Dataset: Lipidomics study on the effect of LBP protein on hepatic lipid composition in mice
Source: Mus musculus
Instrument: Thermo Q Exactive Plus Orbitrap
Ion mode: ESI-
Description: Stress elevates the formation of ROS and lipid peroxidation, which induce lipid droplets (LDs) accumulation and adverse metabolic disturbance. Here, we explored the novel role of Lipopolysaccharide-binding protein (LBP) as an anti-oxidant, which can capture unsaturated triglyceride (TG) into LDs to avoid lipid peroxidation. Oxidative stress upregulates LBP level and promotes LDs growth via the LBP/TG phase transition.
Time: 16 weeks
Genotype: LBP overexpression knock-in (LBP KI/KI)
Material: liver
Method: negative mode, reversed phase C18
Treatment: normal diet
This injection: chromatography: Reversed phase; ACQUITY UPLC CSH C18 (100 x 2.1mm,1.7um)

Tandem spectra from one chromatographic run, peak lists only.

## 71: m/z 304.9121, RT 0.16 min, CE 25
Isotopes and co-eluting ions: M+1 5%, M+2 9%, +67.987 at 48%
146.9593;176 174.9542;1000 304.9119;33

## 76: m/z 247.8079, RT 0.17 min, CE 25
96.6214;22 98.2581;21 99.1557;20
122.2319;23 230.1595;39 234.6745;24
247.8080;1000

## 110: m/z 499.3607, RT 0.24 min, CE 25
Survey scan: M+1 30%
76.0907;68 125.0951;677 158.9758;139
164.9254;153 174.9542;221 187.0960;493
209.8633;76 214.7639;77 226.9628;112
232.8822;76 243.1215;329 250.8959;128
255.2312;1000 260.9810;67 261.1325;368
278.9113;96 294.8847;720 304.9114;161
362.8751;114 499.3604;390

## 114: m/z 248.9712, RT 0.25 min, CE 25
112.9838;780 136.9089;26 152.9153;25
180.9103;754 198.9211;47 220.9025;22
248.9714;1000

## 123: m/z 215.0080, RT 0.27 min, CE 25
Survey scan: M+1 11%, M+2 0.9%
214.9583;7 215.0079;1000 215.0469;7
215.0562;7 215.1269;6

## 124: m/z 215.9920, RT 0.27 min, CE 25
144.0072;22 215.9917;1000

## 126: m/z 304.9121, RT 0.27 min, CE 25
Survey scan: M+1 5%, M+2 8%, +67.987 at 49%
146.9593;176 174.9542;1000 304.9117;38

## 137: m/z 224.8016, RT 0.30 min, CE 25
126.9031;63 224.8015;1000

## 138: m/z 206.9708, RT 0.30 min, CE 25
118.9913;154 121.0277;34 161.0443;24
162.9810;1000 206.9710;516

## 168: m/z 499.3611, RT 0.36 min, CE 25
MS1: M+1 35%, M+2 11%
125.0953;896 127.9238;67 158.9764;167
164.9249;95 174.9544;302 187.0957;380
226.9615;106 230.2879;109 243.1227;365
250.8948;113 255.2312;1000 261.1333;473
278.9130;120 294.8848;726 304.9116;205
458.8679;91 499.3611;382

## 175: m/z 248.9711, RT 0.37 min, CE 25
112.9838;741 136.9082;25 152.9160;22
180.9105;738 180.9705;17 198.9212;34
220.9037;22 248.9714;1000

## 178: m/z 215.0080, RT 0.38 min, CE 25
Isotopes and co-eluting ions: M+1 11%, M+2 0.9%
214.9591;5 215.0079;1000 215.0470;6
215.0568;9

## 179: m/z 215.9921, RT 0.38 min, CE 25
144.0071;24 215.9919;1000

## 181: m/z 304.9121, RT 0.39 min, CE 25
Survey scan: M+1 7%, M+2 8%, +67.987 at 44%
146.9593;175 158.9763;22 174.9542;1000
304.9114;39

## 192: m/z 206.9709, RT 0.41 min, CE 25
118.9912;137 121.0275;25 161.0438;23
162.9810;1000 206.9709;485

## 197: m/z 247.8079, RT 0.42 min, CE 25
104.8705;22 247.8080;1000

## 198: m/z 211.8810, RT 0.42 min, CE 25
126.9032;1000 211.8805;203

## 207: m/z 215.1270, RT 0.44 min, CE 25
214.9583;9 215.0079;1000 215.1259;8

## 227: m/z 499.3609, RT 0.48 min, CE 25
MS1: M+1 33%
125.0953;832 158.9767;128 164.9257;89
174.9543;205 187.0958;504 222.2390;69
243.1224;351 250.8959;97 255.2310;1000
261.1329;507 294.8879;460 304.9112;162
362.8776;115 499.3614;372

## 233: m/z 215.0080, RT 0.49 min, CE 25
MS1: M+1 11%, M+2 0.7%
214.9597;5 214.9690;6 215.0079;1000
215.0468;6 215.0573;8 215.1265;5

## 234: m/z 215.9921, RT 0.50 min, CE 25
144.0074;22 215.9913;1000

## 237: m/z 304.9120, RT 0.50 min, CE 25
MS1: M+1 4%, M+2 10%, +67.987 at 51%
146.9592;183 158.9765;23 174.9542;1000
304.9122;37

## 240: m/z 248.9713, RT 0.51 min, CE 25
112.9838;958 136.9089;30 152.9157;21
180.9103;894 180.9713;23 198.9212;58
220.9039;25 248.9713;1000

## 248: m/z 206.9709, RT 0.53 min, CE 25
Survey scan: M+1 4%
118.9912;140 121.0274;21 162.9810;1000
206.9710;455

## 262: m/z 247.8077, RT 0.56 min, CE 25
231.8078;28 247.8079;1000

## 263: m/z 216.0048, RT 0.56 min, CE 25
144.0073;1000

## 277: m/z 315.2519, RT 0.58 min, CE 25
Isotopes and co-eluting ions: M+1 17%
87.9776;13 91.0523;13 110.9303;17
112.9839;29 178.9471;49 184.9824;15
226.9407;45 226.9639;16 246.9427;24
287.2213;25 288.3591;15 297.2394;16
315.2517;1000

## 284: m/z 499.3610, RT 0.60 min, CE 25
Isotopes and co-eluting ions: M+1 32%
110.0987;70 110.9159;62 110.9248;66
125.0956;858 158.9766;105 164.9260;130
174.9544;201 187.0962;436 226.9638;97
243.1226;340 250.8962;110 255.2310;1000
261.1324;464 278.9136;99 294.8857;715
304.9128;117 362.8792;103 499.3622;427

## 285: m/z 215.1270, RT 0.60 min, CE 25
214.9586;9 215.0079;1000 215.1260;6

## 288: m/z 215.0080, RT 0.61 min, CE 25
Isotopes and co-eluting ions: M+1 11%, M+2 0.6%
214.9589;8 215.0079;1000 215.0466;6
215.0563;6

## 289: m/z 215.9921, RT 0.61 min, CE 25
144.0074;18 215.9915;1000

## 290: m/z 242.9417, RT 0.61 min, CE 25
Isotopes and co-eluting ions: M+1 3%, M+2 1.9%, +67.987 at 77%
146.9593;276 174.9542;1000

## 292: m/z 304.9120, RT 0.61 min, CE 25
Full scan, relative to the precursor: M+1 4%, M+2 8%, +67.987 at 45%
146.9593;173 158.9773;22 174.9542;1000
304.9117;31

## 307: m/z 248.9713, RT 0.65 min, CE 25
112.9838;776 136.9079;26 152.9159;24
180.9102;696 180.9709;17 198.9211;41
220.9024;19 248.9713;1000

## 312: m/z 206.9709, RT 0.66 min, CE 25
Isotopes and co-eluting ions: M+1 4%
118.9913;142 121.0274;20 162.9810;1000
206.9709;434

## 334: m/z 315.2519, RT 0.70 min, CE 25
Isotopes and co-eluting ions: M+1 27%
112.9839;27 161.7958;14 178.9469;45
183.8972;14 190.1490;13 200.0940;15
246.8822;40 246.9436;18 268.9013;28
287.2209;33 297.2426;20 315.2518;1000

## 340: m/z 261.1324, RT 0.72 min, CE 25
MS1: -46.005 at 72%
90.9319;105 112.9442;40 125.0952;536
126.9038;174 146.9219;93 169.0853;51
187.0955;1000 214.9242;264 261.1322;513

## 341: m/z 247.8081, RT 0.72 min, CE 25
87.0594;41 91.1059;42 135.9112;54
144.8828;42 174.0850;40 180.0315;45
199.1989;39 247.8082;1000

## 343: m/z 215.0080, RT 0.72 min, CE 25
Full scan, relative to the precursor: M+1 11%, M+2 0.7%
215.0079;1000 215.0469;6 215.0571;10
215.1257;7

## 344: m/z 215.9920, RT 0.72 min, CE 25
144.0075;21 215.9914;1000

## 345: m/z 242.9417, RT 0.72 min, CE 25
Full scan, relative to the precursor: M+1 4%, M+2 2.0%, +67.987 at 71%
146.9593;279 174.9542;1000

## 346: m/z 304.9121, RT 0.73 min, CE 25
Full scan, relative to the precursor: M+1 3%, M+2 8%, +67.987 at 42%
146.9592;159 158.9765;26 174.9542;1000
304.9116;40

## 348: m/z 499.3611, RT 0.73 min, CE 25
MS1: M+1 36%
125.0954;970 129.0143;88 158.9777;165
164.9260;188 168.0206;115 174.9543;400
187.0958;590 189.7707;106 197.1505;91
226.9640;192 243.1210;460 250.8948;168
255.2313;927 261.1321;493 294.8846;1000
304.9128;283 362.8775;112 499.3609;455

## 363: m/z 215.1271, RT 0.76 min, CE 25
214.9582;8 215.0079;1000 215.0468;7
215.0559;6 215.1263;7

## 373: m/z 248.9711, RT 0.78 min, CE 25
112.9838;718 136.9080;24 152.9161;17
180.9103;579 180.9708;16 198.9214;30
220.9029;23 248.9714;1000

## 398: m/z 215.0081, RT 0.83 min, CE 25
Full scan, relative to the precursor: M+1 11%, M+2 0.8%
214.9583;7 215.0079;1000 215.0561;7
215.1261;8

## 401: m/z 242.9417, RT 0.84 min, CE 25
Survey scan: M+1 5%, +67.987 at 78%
146.9593;280 174.9542;1000

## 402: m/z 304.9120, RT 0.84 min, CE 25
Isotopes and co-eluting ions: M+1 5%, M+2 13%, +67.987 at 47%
146.9593;174 158.9768;25 174.9542;1000
304.9113;45

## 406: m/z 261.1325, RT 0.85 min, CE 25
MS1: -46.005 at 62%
90.9316;24 125.0954;154 126.9032;1000
187.0958;391 214.9242;55 224.8383;22
261.1331;209

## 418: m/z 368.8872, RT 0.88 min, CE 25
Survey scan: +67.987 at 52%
116.0344;432 134.0454;1000 295.8346;398
339.0423;398

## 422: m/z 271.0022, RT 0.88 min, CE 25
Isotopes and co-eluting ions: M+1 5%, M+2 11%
124.0055;1000 271.0019;77
